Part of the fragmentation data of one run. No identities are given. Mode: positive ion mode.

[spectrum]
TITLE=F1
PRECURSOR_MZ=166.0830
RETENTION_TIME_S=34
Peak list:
mass=77.037, abundance=6
mass=79.054, abundance=8
mass=91.051, abundance=10
mass=93.057, abundance=4
mass=93.072, abundance=5
mass=102.045, abundance=5
mass=103.052, abundance=97
mass=104.042, abundance=5
mass=104.060, abundance=10
mass=118.060, abundance=10
mass=120.079, abundance=100
mass=121.079, abundance=11
mass=122.088, abundance=5

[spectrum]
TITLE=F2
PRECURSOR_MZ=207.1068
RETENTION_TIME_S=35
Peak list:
mass=91.053, abundance=11
mass=115.052, abundance=33
mass=117.058, abundance=20
mass=118.063, abundance=100
mass=119.065, abundance=15
mass=130.063, abundance=24
mass=132.079, abundance=27
mass=142.063, abundance=25
mass=143.072, abundance=62
mass=144.078, abundance=40
mass=146.059, abundance=68
mass=159.091, abundance=15
mass=170.058, abundance=22
mass=188.068, abundance=7

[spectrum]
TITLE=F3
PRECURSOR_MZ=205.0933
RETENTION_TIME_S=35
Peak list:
mass=91.052, abundance=8
mass=115.053, abundance=37
mass=117.058, abundance=23
mass=118.064, abundance=100
mass=119.066, abundance=11
mass=130.063, abundance=26
mass=132.079, abundance=21
mass=142.065, abundance=28
mass=143.071, abundance=55
mass=144.079, abundance=42
mass=146.060, abundance=70
mass=147.065, abundance=8
mass=159.091, abundance=10
mass=170.059, abundance=27

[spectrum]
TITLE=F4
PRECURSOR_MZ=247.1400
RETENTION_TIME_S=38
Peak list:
mass=117.063, abundance=5
mass=118.064, abundance=58
mass=142.064, abundance=12
mass=143.072, abundance=28
mass=144.079, abundance=33
mass=145.084, abundance=5
mass=146.059, abundance=100
mass=147.061, abundance=7
mass=170.060, abundance=20
mass=188.070, abundance=33

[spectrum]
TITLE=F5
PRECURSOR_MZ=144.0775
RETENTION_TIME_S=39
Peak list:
mass=84.960, abundance=7
mass=89.035, abundance=15
mass=91.054, abundance=21
mass=103.049, abundance=17
mass=104.057, abundance=10
mass=115.053, abundance=100
mass=116.059, abundance=43
mass=117.057, abundance=97
mass=118.058, abundance=17
mass=127.050, abundance=26
mass=128.059, abundance=10
mass=129.060, abundance=8
mass=142.063, abundance=42
mass=144.077, abundance=95

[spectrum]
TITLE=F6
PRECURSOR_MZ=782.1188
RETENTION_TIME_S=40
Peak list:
mass=144.079, abundance=100
mass=145.083, abundance=8
mass=161.105, abundance=14
mass=622.029, abundance=21

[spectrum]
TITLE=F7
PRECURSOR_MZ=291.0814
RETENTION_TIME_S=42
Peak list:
mass=91.053, abundance=5
mass=111.040, abundance=6
mass=119.050, abundance=18
mass=121.076, abundance=4
mass=123.044, abundance=62
mass=137.019, abundance=6
mass=139.038, abundance=100
mass=147.042, abundance=23
mass=161.061, abundance=16
mass=163.035, abundance=7
mass=166.056, abundance=7
mass=179.067, abundance=8
mass=189.053, abundance=8
mass=207.061, abundance=16

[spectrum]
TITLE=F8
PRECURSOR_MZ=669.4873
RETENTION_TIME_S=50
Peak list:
mass=180.100, abundance=5
mass=393.982, abundance=6
mass=477.992, abundance=6
mass=519.990, abundance=8
mass=540.005, abundance=14
mass=601.954, abundance=6
mass=602.016, abundance=21
mass=603.034, abundance=5
mass=621.931, abundance=7
mass=622.029, abundance=100
mass=623.029, abundance=13
mass=624.041, abundance=6

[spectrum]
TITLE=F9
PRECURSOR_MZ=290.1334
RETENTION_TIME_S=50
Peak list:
mass=105.032, abundance=37
mass=106.035, abundance=4
mass=119.048, abundance=9
mass=122.096, abundance=4
mass=150.091, abundance=12
mass=168.101, abundance=100
mass=169.103, abundance=10
mass=272.126, abundance=5

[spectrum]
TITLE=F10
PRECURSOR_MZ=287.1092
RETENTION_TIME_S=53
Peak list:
mass=91.051, abundance=4
mass=105.032, abundance=40
mass=108.078, abundance=5
mass=119.044, abundance=8
mass=122.094, abundance=5
mass=150.092, abundance=15
mass=168.101, abundance=100
mass=172.085, abundance=6
mass=173.108, abundance=8
mass=216.074, abundance=5
mass=243.087, abundance=6
mass=272.129, abundance=4

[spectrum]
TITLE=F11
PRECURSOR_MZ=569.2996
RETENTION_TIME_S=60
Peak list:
mass=164.999, abundance=90
mass=222.111, abundance=76
mass=339.219, abundance=100
mass=490.006, abundance=91

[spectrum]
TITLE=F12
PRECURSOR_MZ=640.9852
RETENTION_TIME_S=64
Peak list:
mass=105.035, abundance=5
mass=222.077, abundance=5
mass=440.272, abundance=6
mass=539.998, abundance=9
mass=542.000, abundance=10
mass=562.000, abundance=9
mass=582.020, abundance=12
mass=602.021, abundance=100
mass=603.024, abundance=18
mass=619.961, abundance=9
mass=622.016, abundance=6
mass=637.962, abundance=8
mass=639.335, abundance=5

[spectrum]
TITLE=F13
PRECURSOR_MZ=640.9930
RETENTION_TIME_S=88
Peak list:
mass=339.219, abundance=7
mass=357.222, abundance=7
mass=455.991, abundance=9
mass=478.003, abundance=6
mass=518.011, abundance=9
mass=538.010, abundance=12
mass=539.998, abundance=5
mass=562.007, abundance=8
mass=582.015, abundance=20
mass=583.018, abundance=5
mass=602.027, abundance=100
mass=603.030, abundance=14
mass=619.958, abundance=10
mass=637.968, abundance=8

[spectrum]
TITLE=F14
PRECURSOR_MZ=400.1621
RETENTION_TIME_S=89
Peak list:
mass=113.964, abundance=5
mass=115.959, abundance=26
mass=133.968, abundance=41
mass=148.958, abundance=5
mass=204.974, abundance=6
mass=221.107, abundance=100
mass=222.110, abundance=21
mass=247.118, abundance=8
mass=247.930, abundance=9
mass=269.077, abundance=5
mass=311.948, abundance=5
mass=339.218, abundance=8
mass=352.199, abundance=9
mass=393.969, abundance=5

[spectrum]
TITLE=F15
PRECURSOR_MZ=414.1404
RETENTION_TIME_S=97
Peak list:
mass=177.011, abundance=4
mass=221.108, abundance=100
mass=222.111, abundance=21
mass=247.121, abundance=7
mass=269.070, abundance=7
mass=339.224, abundance=5
mass=366.180, abundance=14

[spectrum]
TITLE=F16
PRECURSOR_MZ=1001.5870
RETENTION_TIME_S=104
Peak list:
mass=84.044, abundance=6
mass=119.049, abundance=8
mass=120.065, abundance=9
mass=129.099, abundance=5
mass=133.058, abundance=12
mass=136.074, abundance=100
mass=137.077, abundance=7
mass=181.094, abundance=6
mass=219.132, abundance=8
mass=223.108, abundance=6
mass=226.122, abundance=10
mass=244.091, abundance=8
mass=325.183, abundance=5
mass=622.028, abundance=8

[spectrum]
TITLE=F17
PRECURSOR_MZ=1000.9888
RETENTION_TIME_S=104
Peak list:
mass=119.047, abundance=7
mass=120.064, abundance=10
mass=133.057, abundance=6
mass=136.074, abundance=100
mass=215.130, abundance=5
mass=216.096, abundance=7
mass=224.117, abundance=7
mass=226.121, abundance=5
mass=227.064, abundance=17
mass=244.095, abundance=13
mass=299.142, abundance=7
mass=373.130, abundance=5
mass=622.028, abundance=8
mass=1000.989, abundance=6

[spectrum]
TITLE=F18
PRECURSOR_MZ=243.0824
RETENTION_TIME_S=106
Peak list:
mass=103.051, abundance=9
mass=130.061, abundance=9
mass=145.072, abundance=23
mass=155.049, abundance=8
mass=170.070, abundance=39
mass=171.072, abundance=6
mass=172.086, abundance=100
mass=173.085, abundance=20
mass=198.066, abundance=75
mass=199.068, abundance=14
mass=200.080, abundance=15
mass=216.076, abundance=73
mass=217.078, abundance=10
mass=243.085, abundance=43

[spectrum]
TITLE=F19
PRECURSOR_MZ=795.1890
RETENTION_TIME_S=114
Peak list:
mass=110.067, abundance=27
mass=127.085, abundance=17
mass=263.138, abundance=100
mass=283.135, abundance=14
mass=310.142, abundance=27
mass=311.128, abundance=11
mass=322.145, abundance=14
mass=372.163, abundance=11
mass=464.217, abundance=17
mass=540.000, abundance=15
mass=727.928, abundance=13
mass=729.936, abundance=28
mass=731.933, abundance=12
mass=792.347, abundance=11

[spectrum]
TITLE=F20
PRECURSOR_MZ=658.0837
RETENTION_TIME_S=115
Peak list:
mass=110.071, abundance=33
mass=127.083, abundance=21
mass=129.100, abundance=21
mass=155.080, abundance=45
mass=157.094, abundance=18
mass=197.165, abundance=15
mass=213.087, abundance=22
mass=263.140, abundance=100
mass=264.139, abundance=21
mass=310.140, abundance=27
mass=350.146, abundance=16
mass=400.190, abundance=15
mass=492.233, abundance=15
mass=600.346, abundance=16

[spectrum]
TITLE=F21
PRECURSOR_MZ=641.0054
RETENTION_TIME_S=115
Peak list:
mass=123.040, abundance=4
mass=147.043, abundance=6
mass=435.982, abundance=5
mass=499.997, abundance=5
mass=517.952, abundance=5
mass=540.003, abundance=6
mass=582.008, abundance=13
mass=602.021, abundance=100
mass=603.027, abundance=19
mass=604.019, abundance=6
mass=619.960, abundance=7
mass=622.026, abundance=6
mass=637.967, abundance=6
mass=638.993, abundance=5

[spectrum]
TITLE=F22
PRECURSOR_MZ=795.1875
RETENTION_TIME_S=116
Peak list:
mass=110.071, abundance=45
mass=263.140, abundance=100
mass=264.139, abundance=23
mass=273.136, abundance=9
mass=310.140, abundance=17
mass=311.136, abundance=14
mass=350.148, abundance=13
mass=400.196, abundance=9
mass=443.197, abundance=8
mass=464.220, abundance=12
mass=492.223, abundance=10
mass=527.738, abundance=10
mass=577.273, abundance=8
mass=729.930, abundance=13

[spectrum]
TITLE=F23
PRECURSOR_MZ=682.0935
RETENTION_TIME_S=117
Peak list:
mass=110.070, abundance=54
mass=127.087, abundance=13
mass=155.081, abundance=100
mass=213.088, abundance=20
mass=226.158, abundance=18
mass=254.152, abundance=51
mass=263.139, abundance=85
mass=264.139, abundance=27
mass=310.138, abundance=31
mass=382.190, abundance=17
mass=421.187, abundance=13
mass=464.214, abundance=18
mass=492.221, abundance=26
mass=655.295, abundance=15

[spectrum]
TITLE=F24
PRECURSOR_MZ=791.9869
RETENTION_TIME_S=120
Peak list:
mass=110.069, abundance=47
mass=155.079, abundance=9
mass=213.089, abundance=12
mass=263.139, abundance=100
mass=264.145, abundance=13
mass=283.141, abundance=8
mass=310.138, abundance=20
mass=311.137, abundance=16
mass=350.144, abundance=12
mass=352.126, abundance=8
mass=464.213, abundance=17
mass=527.733, abundance=8
mass=655.286, abundance=8
mass=729.934, abundance=9

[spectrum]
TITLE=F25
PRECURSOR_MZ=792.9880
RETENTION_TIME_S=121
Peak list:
mass=110.070, abundance=49
mass=155.081, abundance=9
mass=213.086, abundance=8
mass=263.139, abundance=100
mass=264.141, abundance=14
mass=283.139, abundance=9
mass=310.138, abundance=17
mass=311.135, abundance=14
mass=464.212, abundance=11
mass=492.221, abundance=9
mass=527.741, abundance=15
mass=577.280, abundance=11
mass=577.774, abundance=9
mass=655.279, abundance=8

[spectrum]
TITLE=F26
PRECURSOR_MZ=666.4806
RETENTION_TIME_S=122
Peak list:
mass=84.043, abundance=11
mass=110.070, abundance=8
mass=155.077, abundance=7
mass=238.157, abundance=6
mass=263.139, abundance=16
mass=337.195, abundance=7
mass=454.548, abundance=7
mass=478.007, abundance=6
mass=486.972, abundance=6
mass=519.996, abundance=6
mass=540.009, abundance=5
mass=602.039, abundance=10
mass=622.029, abundance=100
mass=623.029, abundance=6

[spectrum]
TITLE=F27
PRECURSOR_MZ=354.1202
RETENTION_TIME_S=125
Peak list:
mass=209.028, abundance=5
mass=210.036, abundance=100
mass=211.038, abundance=16
mass=212.037, abundance=5
mass=221.106, abundance=48
mass=222.109, abundance=11
mass=247.121, abundance=11
mass=253.079, abundance=91
mass=254.085, abundance=12
mass=279.095, abundance=25

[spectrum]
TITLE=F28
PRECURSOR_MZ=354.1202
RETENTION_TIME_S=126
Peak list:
mass=209.028, abundance=5
mass=210.037, abundance=100
mass=211.039, abundance=18
mass=212.035, abundance=5
mass=221.107, abundance=49
mass=222.112, abundance=6
mass=247.124, abundance=13
mass=253.079, abundance=82
mass=254.082, abundance=14
mass=279.095, abundance=22

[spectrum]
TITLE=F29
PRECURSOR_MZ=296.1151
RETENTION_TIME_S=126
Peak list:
mass=183.028, abundance=5
mass=209.028, abundance=8
mass=210.036, abundance=100
mass=211.038, abundance=16
mass=212.034, abundance=5
mass=221.108, abundance=13
mass=222.110, abundance=4
mass=253.080, abundance=33
mass=254.080, abundance=8
mass=279.096, abundance=8

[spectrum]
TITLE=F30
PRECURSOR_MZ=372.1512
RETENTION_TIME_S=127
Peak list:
mass=133.075, abundance=4
mass=148.049, abundance=55
mass=148.086, abundance=12
mass=149.051, abundance=5
mass=176.081, abundance=100
mass=177.084, abundance=7
mass=372.157, abundance=13

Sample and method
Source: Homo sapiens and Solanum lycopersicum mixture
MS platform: maXis
Sample: serum percent: 75; material: mixture of human serum (NIST SRM 1950), human fecal extracts and tomato seedling extract; extract: 70/30 methanol/water, SPE Oasis HLB
Study: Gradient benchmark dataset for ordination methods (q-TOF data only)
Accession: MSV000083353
